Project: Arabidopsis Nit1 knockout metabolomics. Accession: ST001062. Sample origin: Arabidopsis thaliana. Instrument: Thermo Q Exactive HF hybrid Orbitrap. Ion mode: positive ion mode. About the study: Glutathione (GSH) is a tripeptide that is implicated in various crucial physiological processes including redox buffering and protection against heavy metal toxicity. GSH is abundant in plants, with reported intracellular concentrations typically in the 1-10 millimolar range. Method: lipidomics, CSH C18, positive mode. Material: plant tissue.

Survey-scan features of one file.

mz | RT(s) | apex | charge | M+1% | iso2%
846.2939 | 494 | 1.3e6 | 1 | 82 | 64
206.0896 | 494 | 1.3e6 | - | - | -
784.5501 | 494 | 1.1e6 | 1 | 47 | -
627.5724 | 494 | 6.6e5 | - | - | -
644.5991 | 494 | 6.6e5 | 1 | 65 | -
712.6832 | 494 | 6.5e5 | 1 | 59 | -
720.6511 | 494 | 5.6e5 | 1 | 33 | -
628.5706 | 494 | 5.4e5 | - | - | -
597.4886 | 495 | 3.9e6 | - | - | -
595.4717 | 495 | 7.4e5 | 1 | 36 | -
599.5028 | 496 | 7.5e5 | 1 | 34 | -
131.1627 | 496 | 1.7e6 | - | - | -
214.1022 | 496 | 1.4e6 | - | - | -
149.1326 | 496 | 7.0e5 | - | - | -
401.2901 | 497 | 2.9e6 | 1 | 25 | -
646.6141 | 497 | 1.0e6 | 1 | 46 | -
694.6358 | 497 | 9.1e5 | - | - | -
858.6856 | 497 | 8.3e5 | - | - | -
208.1722 | 497 | 5.6e5 | - | - | -
878.6619 | 497 | 5.0e5 | 1 | 49 | -
768.7238 | 497 | 8.4e5 | 1 | 64 | -
214.0741 | 497 | 8.2e5 | - | - | -
380.2800 | 497 | 5.9e5 | - | - | -
268.2188 | 498 | 1.3e6 | 2 | 44 | -
425.3782 | 498 | 2.3e6 | 1 | 39 | -
200.0740 | 498 | 9.5e5 | - | - | -
695.6133 | 498 | 4.9e6 | 1 | 56 | 21
716.6139 | 498 | 3.9e6 | 1 | 68 | -
858.7222 | 498 | 3.7e6 | 1 | 70 | 20
553.4412 | 498 | 2.8e6 | 1 | 40 | -
407.3676 | 498 | 2.7e6 | 1 | 33 | -
663.6080 | 498 | 1.6e6 | 1 | 48 | -
812.5805 | 498 | 1.1e6 | 1 | 70 | -
882.7335 | 498 | 9.4e5 | - | - | -
883.7385 | 498 | 8.9e5 | - | - | -
367.3363 | 498 | 7.9e5 | - | - | -
673.5930 | 498 | 7.4e5 | - | - | -
411.3628 | 498 | 7.2e5 | - | - | -
191.0704 | 498 | 6.9e5 | - | - | -
134.3586 | 498 | 6.3e5 | - | - | -
703.6029 | 498 | 5.6e5 | - | - | -
769.4873 | 498 | 5.2e5 | - | - | -
177.1640 | 499 | 3.2e6 | 1 | 18 | -
716.5757 | 499 | 2.4e6 | - | - | -
863.6729 | 499 | 2.1e6 | - | - | -
546.5123 | 499 | 9.1e5 | - | - | -
413.3208 | 499 | 8.8e5 | - | - | -
750.6276 | 499 | 8.2e5 | - | - | -
260.2456 | 499 | 8.1e5 | - | - | -
444.3753 | 499 | 7.3e5 | - | - | -
204.1831 | 499 | 7.0e5 | - | - | -
383.3680 | 499 | 6.5e5 | - | - | -
479.3932 | 499 | 6.4e5 | - | - | -
587.5559 | 499 | 6.2e5 | - | - | -
674.5942 | 499 | 5.9e5 | - | - | -
490.4493 | 499 | 5.5e5 | - | - | -
739.6049 | 499 | 5.5e5 | - | - | -
133.1013 | 499 | 9.6e5 | - | - | -
713.6449 | 499 | 7.1e5 | - | - | -
716.3081 | 499 | 7.0e5 | - | - | -
137.1327 | 500 | 1.4e6 | - | - | -
159.1170 | 500 | 8.4e5 | - | - | -
151.1483 | 500 | 7.1e5 | - | - | -
229.1953 | 500 | 7.0e5 | - | - | -
243.2110 | 500 | 6.8e5 | - | - | -
326.2926 | 500 | 6.4e5 | - | - | -
128.0622 | 500 | 5.2e5 | - | - | -
315.3050 | 500 | 5.0e5 | - | - | -
217.1953 | 500 | 4.9e6 | 1 | 16 | -
327.3050 | 500 | 4.8e6 | 1 | 28 | -
149.1327 | 500 | 4.5e6 | 1 | 14 | -
259.2423 | 500 | 3.9e6 | - | - | -
189.1639 | 500 | 3.8e6 | 1 | 19 | -
191.1796 | 500 | 3.7e6 | 1 | 16 | -
531.4933 | 500 | 3.5e6 | 1 | 38 | -
463.4305 | 500 | 3.2e6 | 1 | 31 | -
205.1954 | 500 | 3.0e6 | 1 | 11 | -
231.2109 | 500 | 2.6e6 | 1 | 24 | -
163.1483 | 500 | 2.6e6 | - | - | -
391.3363 | 500 | 2.5e6 | 1 | 32 | -
285.2579 | 500 | 2.2e6 | 1 | 17 | -
135.1170 | 500 | 2.2e6 | - | - | -
449.4146 | 500 | 1.9e6 | - | - | -
489.4463 | 500 | 1.9e6 | - | - | -
353.3207 | 500 | 1.8e6 | 1 | 39 | -
257.2267 | 500 | 1.7e6 | - | - | -
325.2894 | 500 | 1.7e6 | - | - | -
339.3051 | 500 | 1.3e6 | 1 | 32 | -
161.1326 | 500 | 1.3e6 | - | - | -
299.2737 | 500 | 1.3e6 | - | - | -
423.3991 | 500 | 1.2e6 | 1 | 26 | -
461.4146 | 500 | 1.1e6 | - | - | -
740.7086 | 500 | 1.1e6 | - | - | -
170.4054 | 500 | 1.1e6 | - | - | -
557.5080 | 500 | 1.0e6 | - | - | -
462.4179 | 500 | 1.0e6 | - | - | -
147.1170 | 500 | 8.9e5 | - | - | -
517.4771 | 500 | 8.0e5 | - | - | -
123.1169 | 500 | 8.0e5 | - | - | -
694.7414 | 500 | 6.6e5 | - | - | -
145.1013 | 500 | 6.5e5 | - | - | -
215.1797 | 500 | 6.2e5 | - | - | -
247.2424 | 500 | 6.2e5 | - | - | -
301.2893 | 500 | 5.9e5 | - | - | -
164.1517 | 500 | 5.8e5 | - | - | -
179.4203 | 501 | 4.0e6 | - | - | -
203.1797 | 501 | 3.3e6 | - | - | -
273.2580 | 501 | 3.1e6 | 1 | 26 | -
599.5553 | 501 | 2.9e6 | 1 | 57 | -
737.6004 | 501 | 2.9e6 | 1 | 48 | -
245.2266 | 501 | 2.4e6 | 1 | 25 | -
545.5085 | 501 | 2.2e6 | - | - | -
743.6821 | 501 | 2.2e6 | 1 | 37 | -
271.2422 | 501 | 1.9e6 | - | - | -
712.6414 | 501 | 1.7e6 | - | - | -
457.3835 | 501 | 1.6e6 | - | - | -
421.3833 | 501 | 1.6e6 | 1 | 39 | -
749.6227 | 501 | 1.6e6 | - | - | -
475.4304 | 501 | 1.5e6 | 1 | 20 | -
313.2892 | 501 | 1.5e6 | 1 | 24 | -
393.3521 | 501 | 1.5e6 | - | - | -
355.3365 | 501 | 1.4e6 | - | - | -
864.6770 | 501 | 1.2e6 | - | - | -
491.4617 | 501 | 1.1e6 | - | - | -
693.7852 | 501 | 1.1e6 | - | - | -
287.2736 | 501 | 9.9e5 | - | - | -
543.4931 | 501 | 7.9e5 | 1 | 39 | -
180.4033 | 501 | 7.8e5 | - | - | -
435.3988 | 501 | 7.8e5 | - | - | -
170.6564 | 501 | 5.3e5 | - | - | -
395.3676 | 501 | 2.9e6 | 1 | 40 | -
219.2109 | 501 | 1.5e6 | - | - | -
717.0188 | 501 | 1.2e6 | - | - | -
175.1483 | 501 | 1.0e6 | - | - | -
261.2580 | 501 | 8.2e5 | - | - | -
233.2267 | 501 | 7.8e5 | - | - | -
613.5719 | 501 | 7.5e5 | - | - | -
573.5397 | 501 | 7.5e5 | - | - | -
571.5243 | 501 | 7.3e5 | - | - | -
121.1013 | 501 | 7.1e5 | - | - | -
716.3382 | 501 | 6.2e5 | - | - | -
652.5666 | 502 | 1.7e6 | 1 | 55 | -
450.4182 | 502 | 6.1e5 | - | - | -
216.0953 | 502 | 9.8e5 | - | - | -
812.6557 | 503 | 1.4e6 | 1 | 63 | -
350.2546 | 503 | 9.2e5 | - | - | -
479.3928 | 503 | 8.5e5 | - | - | -
784.5490 | 503 | 8.2e5 | - | - | -
779.5849 | 503 | 7.2e5 | - | - | -
817.6131 | 503 | 7.2e5 | 1 | 59 | -
698.5892 | 503 | 2.0e6 | 1 | 51 | -
1037.7649 | 503 | 1.1e6 | 1 | 65 | -
1032.8088 | 503 | 6.1e5 | 1 | 73 | -
141.0006 | 504 | 4.6e6 | - | - | -
214.1017 | 504 | 1.4e6 | - | - | -
163.1331 | 505 | 1.9e6 | - | - | -
245.0653 | 505 | 1.4e6 | - | - | -
245.5650 | 505 | 1.3e6 | 2 | 32 | -
245.0734 | 505 | 8.8e5 | - | - | -
245.8149 | 505 | 7.8e5 | - | - | -
966.2556 | 505 | 6.0e5 | 1 | 76 | -
304.2082 | 505 | 5.6e5 | - | - | -
1050.3572 | 505 | 5.6e5 | - | - | -
656.5981 | 505 | 5.3e5 | 1 | 56 | -
1031.2901 | 505 | 1.5e6 | 1 | 96 | 90
1007.2909 | 505 | 1.4e6 | 1 | 101 | 93
245.3154 | 505 | 1.4e6 | - | - | -
245.5730 | 505 | 7.8e5 | 2 | 27 | -
245.3234 | 505 | 7.6e5 | - | - | -
1051.3592 | 505 | 6.0e5 | 1 | 82 | 53
965.2543 | 505 | 5.6e5 | - | - | -
981.3720 | 506 | 8.2e5 | - | - | -
214.1055 | 506 | 5.8e5 | - | - | -
1024.8032 | 506 | 1.9e6 | 1 | 73 | 29
719.6113 | 506 | 1.5e6 | 1 | 42 | -
1034.2892 | 506 | 1.0e6 | 1 | 51 | -
679.6181 | 506 | 9.3e5 | 1 | 48 | -
697.6297 | 506 | 1.4e6 | 1 | 50 | 18
1029.7593 | 506 | 1.1e6 | 1 | 63 | 31
942.6562 | 507 | 2.3e6 | 1 | 33 | -
864.7096 | 507 | 1.3e6 | - | - | -
658.6143 | 508 | 1.2e6 | 1 | 50 | -
214.0737 | 508 | 6.3e5 | - | - | -
941.6527 | 509 | 3.0e6 | - | - | -
209.0811 | 509 | 9.4e5 | - | - | -
865.7117 | 509 | 9.0e5 | - | - | -
696.6878 | 509 | 2.7e6 | 1 | 48 | 11
951.7384 | 509 | 1.0e6 | 1 | 71 | 26
216.1545 | 509 | 1.0e6 | 2 | 18 | -
638.5883 | 509 | 8.6e5 | 1 | 44 | -
216.1611 | 509 | 6.7e5 | - | - | -
902.5889 | 509 | 6.6e5 | 1 | 64 | -
216.4053 | 509 | 6.0e5 | - | - | -
746.6824 | 509 | 5.6e5 | - | - | -
708.6881 | 510 | 6.0e5 | 1 | 58 | -
660.6302 | 511 | 9.8e5 | 1 | 55 | -
131.1630 | 511 | 1.9e6 | - | - | -
795.6300 | 512 | 3.5e6 | 1 | 60 | 23
817.6120 | 512 | 3.0e6 | 1 | 61 | 21
800.7292 | 512 | 1.3e6 | 1 | 54 | 17
911.6537 | 512 | 6.7e5 | 1 | 81 | 22
918.7539 | 512 | 5.9e5 | 1 | 73 | -
214.1021 | 513 | 1.5e6 | - | - | -
676.6046 | 513 | 5.7e5 | 1 | 57 | -
718.6873 | 514 | 3.3e6 | 1 | 53 | 15
836.7294 | 514 | 7.8e5 | 1 | 67 | -
214.0743 | 514 | 6.1e5 | - | - | -
599.5046 | 515 | 1.1e6 | 1 | 39 | -
522.5618 | 515 | 1.0e6 | 1 | 41 | -
597.4887 | 515 | 1.0e6 | 1 | 39 | -
747.6087 | 515 | 6.1e5 | - | - | -
766.6511 | 516 | 3.0e6 | 1 | 58 | -
710.6461 | 517 | 1.9e6 | 1 | 48 | -
324.2173 | 517 | 1.4e6 | - | - | -
413.2668 | 518 | 1.5e6 | 1 | 25 | -
626.5883 | 518 | 1.4e6 | 1 | 49 | 11
397.3836 | 518 | 1.3e6 | 1 | 38 | -
715.6017 | 518 | 1.0e6 | 1 | 43 | -
938.7830 | 518 | 8.5e5 | - | - | -
712.6612 | 519 | 1.4e6 | 1 | 42 | 17
851.6745 | 519 | 6.4e5 | 1 | 53 | -
675.5898 | 520 | 9.9e5 | 1 | 46 | 24
445.3683 | 520 | 6.7e5 | 1 | 32 | -
602.5514 | 520 | 6.6e5 | 1 | 41 | -
1041.2838 | 520 | 5.5e5 | 1 | 85 | 51
681.6346 | 520 | 5.3e5 | 1 | 62 | -
131.1630 | 521 | 1.8e6 | - | - | -
1016.8457 | 522 | 2.8e6 | 1 | 68 | 30
439.3941 | 522 | 2.5e6 | 1 | 35 | -
739.6015 | 522 | 2.3e6 | 1 | 55 | 10
421.3834 | 522 | 2.0e6 | 1 | 38 | -
734.6454 | 522 | 1.8e6 | 1 | 44 | 14
718.6831 | 522 | 1.7e6 | 1 | 42 | -
772.6138 | 522 | 1.5e6 | - | - | -
789.5951 | 522 | 1.5e6 | - | - | -
775.6284 | 522 | 1.4e6 | 1 | 25 | -
792.6122 | 522 | 1.1e6 | 1 | 60 | -
395.3677 | 522 | 1.0e6 | 1 | 28 | -
670.6360 | 522 | 1.0e6 | - | - | -
383.3678 | 522 | 8.1e5 | 1 | 26 | -
878.7247 | 522 | 8.1e5 | 1 | 78 | 21
423.3996 | 522 | 6.8e5 | 1 | 32 | -
749.6240 | 522 | 6.5e5 | - | - | -
277.2167 | 522 | 5.9e5 | - | - | -
694.6146 | 522 | 5.0e5 | 1 | 56 | 31
1010.8546 | 522 | 5.0e5 | - | - | -
750.6312 | 522 | 1.9e6 | - | - | -
191.1069 | 522 | 1.2e6 | 1 | 24 | -
151.0756 | 522 | 9.4e5 | - | - | -
295.2273 | 522 | 8.8e5 | - | - | -
192.1631 | 522 | 5.7e5 | 2 | 16 | -
205.1226 | 522 | 5.1e5 | - | - | -
397.3108 | 523 | 5.5e5 | - | - | -
601.4985 | 523 | 5.3e5 | - | - | -
160.0760 | 523 | 5.7e5 | - | - | -
790.5983 | 524 | 9.1e5 | 1 | 33 | -
920.3127 | 524 | 8.2e5 | - | - | -
921.3131 | 524 | 7.9e5 | 1 | 78 | 47
633.5980 | 524 | 6.6e5 | 1 | 44 | -
880.6280 | 525 | 6.5e5 | - | - | -
691.6035 | 525 | 5.6e5 | 1 | 57 | -
214.0706 | 526 | 5.2e5 | - | - | -
636.6453 | 526 | 2.7e6 | 1 | 55 | 11
367.3363 | 526 | 1.5e6 | 1 | 30 | -
639.5121 | 526 | 1.4e6 | 1 | 52 | 14
409.3834 | 526 | 1.3e6 | 1 | 37 | -
675.5854 | 526 | 1.3e6 | 1 | 39 | -
1039.7796 | 526 | 1.2e6 | 1 | 65 | 24
862.6179 | 526 | 1.1e6 | 1 | 64 | 28
704.6353 | 526 | 1.1e6 | 1 | 58 | 15
415.4305 | 526 | 1.0e6 | 1 | 34 | -
634.5569 | 526 | 8.4e5 | 1 | 50 | -
1013.7644 | 526 | 7.8e5 | 1 | 71 | -
709.5906 | 526 | 7.0e5 | 1 | 40 | -
637.5566 | 526 | 6.7e5 | 1 | 52 | -
1008.8087 | 526 | 5.2e5 | 1 | 47 | -
680.5988 | 527 | 2.2e6 | 1 | 51 | 11
722.7034 | 527 | 8.7e5 | 1 | 46 | -
1034.8243 | 527 | 7.0e5 | 1 | 77 | 20
191.0706 | 528 | 8.1e5 | - | - | -
1022.8022 | 528 | 5.7e5 | - | - | -
1016.8466 | 529 | 1.3e6 | - | - | -
1021.8008 | 529 | 7.7e5 | - | - | -
543.4932 | 529 | 6.4e5 | - | - | -
811.6959 | 529 | 5.1e5 | 1 | 52 | -
782.6462 | 530 | 1.0e6 | 1 | 62 | -
828.7000 | 530 | 8.2e5 | 1 | 70 | 24
860.7348 | 530 | 2.2e6 | 1 | 62 | 20
1124.3771 | 531 | 6.3e5 | - | - | -
865.6899 | 531 | 2.5e6 | 1 | 49 | -
616.5673 | 531 | 1.7e6 | 1 | 44 | -
1081.3109 | 531 | 1.6e6 | 1 | 99 | 90
264.0695 | 531 | 1.6e6 | 2 | 35 | -
263.8198 | 531 | 1.6e6 | - | - | -
263.5698 | 531 | 1.6e6 | - | - | -
1105.3106 | 531 | 1.3e6 | 1 | 87 | 84
1055.4318 | 531 | 1.1e6 | 1 | 81 | 62
264.3193 | 531 | 9.6e5 | 2 | 22 | -
263.8288 | 531 | 9.1e5 | 2 | 56 | -
263.5789 | 531 | 9.0e5 | - | - | -
264.0784 | 531 | 8.7e5 | 2 | 37 | -
722.6668 | 531 | 7.3e5 | 1 | 38 | -
395.3676 | 531 | 6.9e5 | 1 | 35 | -
1039.2756 | 531 | 6.8e5 | 1 | 101 | 85
727.6220 | 531 | 6.0e5 | 1 | 60 | -
1057.1641 | 531 | 5.4e5 | - | - | -
1057.4013 | 531 | 5.1e5 | - | - | -
866.7273 | 532 | 1.4e6 | - | - | -
1126.3740 | 532 | 9.3e5 | 1 | 47 | 36
652.6403 | 532 | 8.9e5 | - | - | -
871.6795 | 532 | 8.6e5 | 1 | 72 | -
1125.3785 | 532 | 7.2e5 | - | - | -
867.7323 | 533 | 8.9e5 | 1 | 36 | -
706.6425 | 534 | 6.4e5 | - | - | -
713.5854 | 534 | 5.7e5 | 1 | 43 | -
214.1019 | 534 | 1.4e6 | - | - | -
705.6388 | 535 | 1.9e6 | - | - | -
397.3834 | 535 | 1.8e6 | 1 | 30 | -
708.6302 | 535 | 1.3e6 | 1 | 59 | 16
806.6282 | 535 | 9.6e5 | 1 | 72 | 19
913.6694 | 535 | 7.8e5 | 1 | 64 | 32
920.7709 | 535 | 6.8e5 | 1 | 69 | 37
919.7510 | 535 | 5.8e5 | - | - | -
962.8191 | 535 | 5.5e5 | 1 | 80 | 30
882.7342 | 536 | 5.5e5 | 1 | 45 | -
214.1056 | 537 | 6.4e5 | - | - | -
764.6357 | 537 | 7.0e5 | 1 | 60 | -
704.6354 | 538 | 3.1e6 | - | - | -
279.1528 | 538 | 8.6e5 | 1 | 10 | -
896.7879 | 539 | 6.2e5 | 1 | 85 | 29
1016.8455 | 539 | 2.9e6 | 1 | 79 | 33
413.2667 | 539 | 2.1e6 | 1 | 29 | 4
214.0803 | 539 | 1.6e6 | - | - | -
1021.8000 | 539 | 1.6e6 | - | - | -
611.5561 | 539 | 1.1e6 | 1 | 52 | -
901.7423 | 539 | 8.0e5 | 1 | 79 | 25
614.5887 | 539 | 6.7e5 | 1 | 35 | -
945.7532 | 540 | 9.7e5 | 1 | 58 | 24
940.7980 | 541 | 1.3e6 | 1 | 67 | -
744.6667 | 541 | 8.9e5 | 1 | 57 | -
684.6301 | 541 | 6.0e5 | 1 | 48 | -
216.9230 | 541 | 5.3e5 | - | - | -
1022.8032 | 543 | 1.2e6 | 1 | 37 | -
756.7025 | 544 | 1.4e6 | 1 | 70 | 19
854.7245 | 544 | 6.9e5 | 1 | 66 | -
413.3782 | 544 | 5.8e5 | 1 | 31 | -
686.6459 | 545 | 2.1e6 | 1 | 53 | -
880.7400 | 545 | 5.2e5 | 1 | 67 | 28
688.6610 | 546 | 1.8e6 | 1 | 38 | -
764.6803 | 546 | 7.3e5 | - | - | -
423.3990 | 547 | 6.8e5 | - | - | -
161.1325 | 547 | 6.1e5 | - | - | -
531.4934 | 548 | 1.0e6 | - | - | -
489.4462 | 548 | 6.8e5 | - | - | -
219.2110 | 548 | 6.7e5 | - | - | -
325.2895 | 548 | 6.6e5 | - | - | -
304.2111 | 548 | 6.2e5 | - | - | -
367.3362 | 548 | 6.1e5 | - | - | -
299.2737 | 548 | 6.0e5 | - | - | -
557.5094 | 548 | 5.9e5 | - | - | -
747.6073 | 548 | 5.8e5 | - | - | -
196.4307 | 548 | 4.0e6 | - | - | -
341.3208 | 548 | 2.9e6 | 1 | 23 | -
545.5087 | 548 | 2.8e6 | 1 | 44 | -
477.4462 | 548 | 2.2e6 | 1 | 41 | -
327.3049 | 548 | 2.2e6 | 1 | 32 | -
395.3676 | 548 | 2.1e6 | 1 | 43 | -
744.6667 | 548 | 2.1e6 | 1 | 57 | 10
449.4147 | 548 | 2.1e6 | 1 | 30 | -
217.1953 | 548 | 2.0e6 | - | - | -
381.3519 | 548 | 1.9e6 | 1 | 34 | -
421.3834 | 548 | 1.9e6 | 1 | 35 | -
259.2422 | 548 | 1.7e6 | 1 | 28 | -
667.6180 | 548 | 1.6e6 | 1 | 51 | -
191.1796 | 548 | 1.6e6 | 1 | 15 | -
599.5559 | 548 | 1.5e6 | 1 | 46 | -
203.1796 | 548 | 1.4e6 | - | - | -
763.6764 | 548 | 1.4e6 | - | - | -
355.3364 | 548 | 1.0e6 | - | - | -
231.2109 | 548 | 1.0e6 | - | - | -
613.5717 | 548 | 9.9e5 | 1 | 56 | -
196.1743 | 548 | 8.7e5 | - | - | -
339.3051 | 548 | 8.6e5 | - | - | -
543.4930 | 548 | 8.3e5 | 1 | 26 | -
271.2424 | 548 | 8.0e5 | - | - | -
353.3209 | 548 | 7.7e5 | 1 | 26 | -
475.4304 | 548 | 7.1e5 | - | - | -
461.4148 | 548 | 6.9e5 | - | - | -
407.3677 | 548 | 6.8e5 | - | - | -
694.6145 | 548 | 6.7e5 | - | - | -
529.4776 | 548 | 6.4e5 | 1 | 33 | -
137.1326 | 548 | 6.3e5 | - | - | -
397.3835 | 548 | 5.9e5 | - | - | -
132.1385 | 548 | 5.8e5 | - | - | -
812.2813 | 548 | 5.7e5 | - | - | -
187.4209 | 548 | 5.6e5 | - | - | -
287.2737 | 548 | 5.0e5 | - | - | -
196.1858 | 548 | 3.8e6 | 2 | 18 | -
409.3834 | 548 | 3.0e6 | 1 | 30 | -
196.4365 | 548 | 2.4e6 | - | - | -
